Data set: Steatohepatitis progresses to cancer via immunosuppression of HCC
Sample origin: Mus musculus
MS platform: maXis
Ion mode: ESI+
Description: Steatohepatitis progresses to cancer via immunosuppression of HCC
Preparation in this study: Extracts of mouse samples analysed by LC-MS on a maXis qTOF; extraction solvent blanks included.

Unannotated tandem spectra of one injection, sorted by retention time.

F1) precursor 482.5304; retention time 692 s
strong (>30%): 482.5318
medium (5-30%): 480.5165 480.5477
weak (<5%): 109.0803 190.9115 203.1416 254.2907 282.3123 283.3310 313.2755 335.1840 356.0745 365.3108 448.9281 464.5215 468.3448 479.3792 480.3923

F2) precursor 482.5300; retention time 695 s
strong (>30%): 482.5315
medium (5-30%): 464.5180 480.5184 480.5415
weak (<5%): 127.0402 230.2514 254.2911 255.2954 257.2779 258.2769 282.3023 298.2806 328.0039 357.8449 409.0472 465.5543 480.3564 480.8458

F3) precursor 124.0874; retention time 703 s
strong (>30%): 124.0868
weak (<5%): 107.0606

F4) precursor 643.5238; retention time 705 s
strong (>30%): 641.4730 643.5144
medium (5-30%): 97.1028 147.1231 241.1806 264.2700 282.2769 386.2632 610.3618 622.6026 625.4166 627.4944 628.5999 639.5373 640.5356 640.6318 641.4091 641.5460

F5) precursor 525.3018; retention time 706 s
strong (>30%): 522.5966 523.6025 525.3031
medium (5-30%): 233.0572 464.5288 469.2377 523.3838
weak (<5%): 125.1321 254.2865 411.1587 412.1877 453.4341 467.1250 468.2418 471.2487 522.5124 522.9415 523.3339

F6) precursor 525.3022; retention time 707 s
strong (>30%): 522.5990 525.3031
medium (5-30%): 469.2426 523.6002
weak (<5%): 85.1015 216.0236 233.0599 270.3217 274.1022 411.1691 464.5144 465.5265 468.2331 470.2475 505.3286 522.4749 523.3918 523.5482

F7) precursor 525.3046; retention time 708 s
strong (>30%): 522.5978 525.3022
medium (5-30%): 469.2365 523.6000
weak (<5%): 216.0221 233.0614 266.2842 411.1578 464.5243 468.2368 470.2437 523.3785

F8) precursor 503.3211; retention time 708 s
strong (>30%): 179.1069 211.0755 219.1778 251.1121 307.1780 391.1978 447.2542 503.3232
medium (5-30%): 153.0915 180.1065 235.1687 239.1129 317.1181 392.2036 448.2776 499.8415 501.3450 501.3926

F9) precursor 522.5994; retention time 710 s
strong (>30%): 522.6017
weak (<5%): 127.1161 202.0942 233.0652 270.3220 291.1476 386.1986 411.1659 447.2559 463.3855 464.3835 468.2388 469.2338 474.3477 485.3619 503.3252 505.4271 520.5333

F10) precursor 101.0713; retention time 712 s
strong (>30%): 101.0712
medium (5-30%): 98.0111

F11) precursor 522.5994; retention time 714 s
strong (>30%): 522.5989
weak (<5%): 153.0930 177.9961 213.1034 216.0228 235.1640 242.1740 273.2700 395.3478 428.7476 463.3766 464.5053 485.3557 485.3926 486.3863 503.3092 519.3610 520.5853

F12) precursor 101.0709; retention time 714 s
strong (>30%): 100.0752 101.0712
medium (5-30%): 100.5101

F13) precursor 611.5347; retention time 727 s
strong (>30%): 611.5345
medium (5-30%): 83.0842 115.0864 133.0985 155.0228 203.1464 287.2484 339.2902 351.3069 357.2688 358.0575 387.3377 419.3038 593.5212 594.4498 608.4675 609.3583 609.4033

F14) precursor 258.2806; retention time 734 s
strong (>30%): 258.2789
medium (5-30%): 175.0552 256.2363

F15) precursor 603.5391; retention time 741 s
strong (>30%): 601.4866 603.5359
medium (5-30%): 81.0702 95.0878 99.0792 123.1173 135.1157 145.1074 163.1124 165.1688 209.1586 265.2599 584.7167 585.4771 586.4723 600.4505 600.4872 601.6221

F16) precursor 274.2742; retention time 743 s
strong (>30%): 274.2723
medium (5-30%): 85.0996 88.0778 143.0900 155.0622 214.1114 231.1434 256.2582 257.2712 272.2870

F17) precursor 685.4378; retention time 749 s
strong (>30%): 685.4352
medium (5-30%): 618.5092 681.5692 683.5599
weak (<5%): 99.1151 135.1118 267.1183 300.2718 311.2627 327.2390 331.2715 342.2488 478.3684 487.3411 580.4285 671.5046 682.5728 683.4866

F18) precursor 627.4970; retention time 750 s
strong (>30%): 625.4817 625.5515 627.4946
medium (5-30%): 115.0868 251.2527 255.7587 277.1833 318.8918 329.2477 331.3161 365.3168 609.4921 610.4908 624.4670
weak (<5%): 250.1534 307.2797 309.2794 371.1129

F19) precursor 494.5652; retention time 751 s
strong (>30%): 494.5637
medium (5-30%): 226.2589 270.2837
weak (<5%): 152.1116 172.9170 181.0529 235.0939 242.2510 259.2240 260.0500 271.2699 283.2672 408.4636 451.3670 453.3395 476.4004 492.4637 492.5062

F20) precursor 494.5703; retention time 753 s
strong (>30%): 494.5649
weak (<5%): 87.0424 155.1774 242.2480 242.2860 243.2941 254.2964 256.2567 317.2387 328.2751 415.3797 419.2018 428.0046 453.4825 466.3615 492.4012 492.5155 493.0453

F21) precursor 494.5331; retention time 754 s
strong (>30%): 97.1044 147.1175 188.0448 242.2475 254.1867 254.2865 256.2591 257.2629 284.2975 333.2755 336.8022 352.2339 383.4181 454.3427 465.9238 491.2868 492.4864 492.5181

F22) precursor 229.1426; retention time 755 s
strong (>30%): 229.1457
medium (5-30%): 116.0822 124.0796 145.9523 148.0905 150.0691 163.9683 190.1188 197.1039 211.1011 211.1253 212.1453
weak (<5%): 189.1153 194.8988

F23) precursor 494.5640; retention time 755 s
strong (>30%): 494.5665
weak (<5%): 114.0905 177.1643 219.1823 239.2368 242.2515 256.2623 271.2810 271.9315 279.0894 279.2254 334.9830 372.6729 376.2264 453.3203 454.3448 457.3411 492.4909

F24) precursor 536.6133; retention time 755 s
strong (>30%): 536.6162
medium (5-30%): 254.2895 282.2784 283.3202 284.3336 492.5462 534.4506
weak (<5%): 172.8521 240.2718 258.1639 282.3080 284.2914 298.0862 371.1080 521.4484 525.3508 534.5680 534.6033

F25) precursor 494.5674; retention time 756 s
strong (>30%): 494.5681
weak (<5%): 81.9625 98.9881 123.0593 124.1095 151.1472 155.0088 213.1244 240.2742 242.2464 242.2868 243.2552 245.8026 282.1714 342.3106 453.3281 474.4597 492.3880

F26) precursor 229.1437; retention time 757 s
strong (>30%): 229.1461
medium (5-30%): 95.0861 107.0623 130.0911 162.1289 163.0989 182.0707 183.1236 203.0974 212.1107

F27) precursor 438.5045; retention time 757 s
strong (>30%): 438.5035
medium (5-30%): 149.0457
weak (<5%): 186.2181 219.0595 220.1757 239.1428 371.3229 380.3008 381.0605 392.3322 436.2241 436.3941

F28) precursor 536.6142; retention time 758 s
strong (>30%): 536.6127
medium (5-30%): 492.5520 533.4092 534.6069
weak (<5%): 93.0695 123.0818 131.0924 170.0824 256.2465 282.2782 284.2973 285.3216 355.0884 390.2992 432.1004 521.6873 533.5263 534.5595

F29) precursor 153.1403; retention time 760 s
strong (>30%): 153.1409
medium (5-30%): 136.0506

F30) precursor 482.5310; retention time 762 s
strong (>30%): 482.5333
medium (5-30%): 464.5280 480.5145
weak (<5%): 93.0686 101.0692 164.1562 170.1558 211.9265 212.2421 254.2878 256.2661 258.2808 282.3177 339.3035 362.1140 364.6613 472.7445 480.4545

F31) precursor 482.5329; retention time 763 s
strong (>30%): 482.5291
medium (5-30%): 254.2881 480.5155
weak (<5%): 104.0989 173.0249 216.0586 230.2491 255.2906 257.2701 258.2688 278.2567 281.1178 282.2737 282.3130 313.2853 449.0146 464.5139 465.5292

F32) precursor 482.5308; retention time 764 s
strong (>30%): 482.5305
medium (5-30%): 464.5173 480.5130 480.5536
weak (<5%): 92.0559 212.9650 219.1359 226.2528 228.2104 242.1442 254.2908 282.3151 324.3587 375.3300 428.2218 428.2595 445.3957 465.5237

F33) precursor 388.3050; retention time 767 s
strong (>30%): 106.0670
medium (5-30%): 107.0686 131.0006 208.0095 228.2241 231.1681 325.0757 361.2786 386.4079
weak (<5%): 154.9952 169.0376 241.0310 355.1625

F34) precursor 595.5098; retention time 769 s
strong (>30%): 595.5063
medium (5-30%): 284.2974 312.3257 314.2921 578.5876 593.5012
weak (<5%): 97.0989 135.1183 165.1688 266.2588 267.2838 286.2606 310.3030 317.2094 317.2507 575.5350 592.5154 593.4478

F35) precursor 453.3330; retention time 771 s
strong (>30%): 187.0394 453.3329
medium (5-30%): 188.0423 205.0508
weak (<5%): 141.1318 197.0625 263.0880 314.2158 433.4164 434.3573 450.3329 450.4659 451.1208 451.2307

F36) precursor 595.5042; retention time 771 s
strong (>30%): 595.5055
medium (5-30%): 313.2955 314.2934 332.3014 575.5345 578.5869 592.5312 593.4731 593.5104 593.5641
weak (<5%): 312.3258 511.2902 529.5135 545.4974 546.4967 552.4465 592.4510 592.4917

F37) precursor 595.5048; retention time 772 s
strong (>30%): 595.5063
medium (5-30%): 83.0848 96.0854 165.1701 310.3138 314.2949 334.2372 529.4960 575.5474 578.5899 592.4987 592.6385 593.4966
weak (<5%): 138.1314 223.0687 390.2727 575.4792 578.5518

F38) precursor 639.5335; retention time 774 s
strong (>30%): 639.5314
medium (5-30%): 102.1295 118.0689 237.2306 266.2485 280.2630 294.2417 330.2674 363.2493 517.4936 527.4926 528.4883 545.4882 623.4985 636.4294 636.5364 637.2173 637.5157

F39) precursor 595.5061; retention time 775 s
strong (>30%): 595.5050
medium (5-30%): 109.0998 153.1078 238.2587 297.2848 310.3170 312.3257 339.2924 353.2574 530.4936 546.5240 575.5392 592.4927 592.6750 593.5138
weak (<5%): 85.1025 201.1489 577.4836

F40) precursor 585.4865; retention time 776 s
strong (>30%): 585.4803
medium (5-30%): 111.0983 159.0801 221.1932 247.1699 299.3343 350.3224 352.1349 352.2487 358.3464 441.2583 473.4021 492.4307 523.4653 549.4743 582.4382 582.5818 583.4579

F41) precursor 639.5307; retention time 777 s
strong (>30%): 527.4778 619.5334 637.5181 639.5308
medium (5-30%): 173.1355 237.2206 266.2473 294.2411 321.2869 499.4854 517.5004 528.4852 537.4706 545.4902 606.5626 620.5562 623.5144 625.6741

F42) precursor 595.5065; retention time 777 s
strong (>30%): 595.5062
medium (5-30%): 137.1335 167.1408 284.2993 314.2881 318.9103 501.4557 501.5169 574.5329 593.5245
weak (<5%): 151.1519 269.2303 282.2802 297.2565 319.2728 419.3862 451.4100 522.4203

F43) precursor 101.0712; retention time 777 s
strong (>30%): 101.0716
medium (5-30%): 98.0060
weak (<5%): 97.0104

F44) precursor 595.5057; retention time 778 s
strong (>30%): 595.5133
medium (5-30%): 95.0837 108.0517 148.1216 273.2751 281.2362 283.2677 310.3089 419.4535 504.1082 511.2840 593.4075 593.5020
weak (<5%): 190.1340 264.2692 297.2709 330.3298 438.2961

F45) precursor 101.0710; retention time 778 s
strong (>30%): 101.0714
medium (5-30%): 100.0743
weak (<5%): 100.1177

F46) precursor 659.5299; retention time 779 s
strong (>30%): 657.5388 659.5278
medium (5-30%): 81.0687 235.1384 523.4751 655.5529 656.5401 656.6586 657.4457
weak (<5%): 121.1007 145.0626 207.0109 254.1724 294.2532 496.2659 519.4012 559.4302 646.1996

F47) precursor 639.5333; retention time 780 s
strong (>30%): 637.5134 639.5291
medium (5-30%): 119.0897 237.2283 263.2343 264.2768 309.2845 335.2277 399.2798 399.3098 517.4852 527.4927 528.4908 545.4809 546.5034 578.5911 622.5351 622.5887

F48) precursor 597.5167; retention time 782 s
strong (>30%): 595.5060 597.5182
medium (5-30%): 151.0905 266.2901 284.2928 314.2900 328.3234 337.1801 492.5536 577.4896 578.5740 594.5754 595.6001
weak (<5%): 102.0675 145.1025 334.1811 440.4175 461.3438

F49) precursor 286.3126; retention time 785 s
strong (>30%): 286.3100
medium (5-30%): 228.9037 230.8905 233.9048 243.8840 261.9007 279.9074 284.2576 284.3009
weak (<5%): 143.9722 251.9046 269.9284

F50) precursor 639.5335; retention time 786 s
strong (>30%): 527.4802 636.5339 637.5347 639.5305
medium (5-30%): 95.0859 259.1581 261.2652 281.2521 282.2705 384.3198 481.4789 500.4809 528.4857 545.4956 546.5000 619.5223 636.5018 637.6902

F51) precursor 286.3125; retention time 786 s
strong (>30%): 286.3098
medium (5-30%): 85.0979 174.1118 191.1326 215.8941 233.8995 247.1143 258.8850 268.2956 280.9023
weak (<5%): 279.9018

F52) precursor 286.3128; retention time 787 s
strong (>30%): 286.3116
medium (5-30%): 85.1010 119.9688 192.8770 217.8746 220.8689 231.8793 268.2939 269.2674 279.9041 281.9072 284.2706
weak (<5%): 126.9719

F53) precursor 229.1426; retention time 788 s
strong (>30%): 229.1421
medium (5-30%): 126.0729 129.0363 145.9528 169.0322 182.9760 183.9979 186.9829 190.1115

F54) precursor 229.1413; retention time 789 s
strong (>30%): 229.1428
medium (5-30%): 119.9791 148.0866 149.0766 157.0671 165.9680 172.1142 174.1334 197.0763

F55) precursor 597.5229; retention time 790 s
strong (>30%): 595.5100 597.5241
medium (5-30%): 264.2735 314.2897 594.6708 595.4444
weak (<5%): 233.0666 276.2805 313.2733 331.2753 333.3011 380.3701 496.3241 558.5513 579.5853 594.4689 594.6492 595.3842

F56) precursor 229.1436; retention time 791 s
strong (>30%): 229.1421
medium (5-30%): 142.9846 159.0880 163.9702 183.9718 188.0971 189.1157 213.1055

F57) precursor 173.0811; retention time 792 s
strong (>30%): 130.0616 173.0807
medium (5-30%): 132.1005 133.9303

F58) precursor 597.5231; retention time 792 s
strong (>30%): 595.5084 597.5223
medium (5-30%): 97.0978 247.2481 254.2883 314.2961 412.3589 434.3024 460.0640 486.4721 530.5062 549.5161 576.4839 595.1995 595.2758 595.4031
weak (<5%): 149.1360 165.0991

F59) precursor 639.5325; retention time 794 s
strong (>30%): 639.5268
medium (5-30%): 111.0660 121.1013 157.1059 291.2052 298.2444 330.2441 340.3063 527.4882 528.4958 545.4957 546.5117 572.5558 573.5221 619.4842 619.5328 636.5306 637.5237

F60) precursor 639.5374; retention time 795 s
strong (>30%): 637.5194 639.5332
medium (5-30%): 165.1691 189.1664 266.2886 284.2637 517.4853 527.4947 545.4940 546.4866 546.5295 573.5319 619.5344 621.5656 636.4681 636.4951 636.5427
weak (<5%): 121.0982

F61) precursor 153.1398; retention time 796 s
strong (>30%): 153.1414
weak (<5%): 124.0884

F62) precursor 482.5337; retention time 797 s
strong (>30%): 482.5322
medium (5-30%): 254.2885 258.2841 285.3201 286.3236 325.1636 465.5222 480.5088
weak (<5%): 206.9853 222.2486 230.1879 230.2446 256.2553 267.2636 284.2926 464.5180 479.4310 480.3830

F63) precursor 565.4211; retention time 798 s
strong (>30%): 565.4256
medium (5-30%): 173.0955 174.1024 191.1034 258.1630 264.2716 265.2534 282.2827 309.3217 327.3408 330.2565 405.3742 544.5104 547.5100 562.4648 562.4899 563.4589
weak (<5%): 310.3096

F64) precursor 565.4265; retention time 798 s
strong (>30%): 565.4269
medium (5-30%): 121.0997 173.0976 258.1627 259.1638 265.2573 282.2838 300.2951 310.3157 311.3163 330.2610 405.3772 520.5828 545.5198 563.4249
weak (<5%): 544.5120 562.4484 563.4595

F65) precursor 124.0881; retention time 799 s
strong (>30%): 124.0880
medium (5-30%): 123.0928 124.0402

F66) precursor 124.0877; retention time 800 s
strong (>30%): 124.0870
medium (5-30%): 123.0906 124.0398
weak (<5%): 123.0543

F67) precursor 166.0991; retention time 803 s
strong (>30%): 166.1004
medium (5-30%): 83.0574 84.0440 109.0090 124.0857 125.0917 126.0948 139.9727 149.0680 150.0653 160.0603
weak (<5%): 120.0790

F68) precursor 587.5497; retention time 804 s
strong (>30%): 585.4890 587.5500
medium (5-30%): 159.1167 205.1942 342.2182 367.3732 584.4680
weak (<5%): 121.1039 125.0919 133.1017 226.1705 266.2561 333.3304 470.2667 567.4974 570.4940 573.5291 584.2604

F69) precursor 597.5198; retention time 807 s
strong (>30%): 595.5035 597.5197
medium (5-30%): 328.3235 356.2150 575.4973 576.6510 594.4531 594.5952 595.4094
weak (<5%): 209.1622 238.0337 284.2956 294.3143 311.3160 332.3086 379.2722 559.4987 576.5592

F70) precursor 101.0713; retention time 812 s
strong (>30%): 101.0708
medium (5-30%): 100.0749

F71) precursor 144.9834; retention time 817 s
strong (>30%): 121.9670 144.9851
medium (5-30%): 85.0433 104.0457 114.9581 123.9667 131.9654
weak (<5%): 116.9722 117.9582

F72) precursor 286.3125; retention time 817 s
strong (>30%): 286.3130
medium (5-30%): 83.0834 166.0946 188.1137 240.8816 246.1757 246.2001 263.8171 279.9132 280.9155 281.1511
weak (<5%): 284.2310

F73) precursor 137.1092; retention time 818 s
strong (>30%): 136.0885 137.1087
medium (5-30%): 136.0236 137.0486 137.0766 137.1387

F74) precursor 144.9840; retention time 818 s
strong (>30%): 121.9665 144.9856
medium (5-30%): 105.0465 117.9809 123.9655 131.9642 133.9652
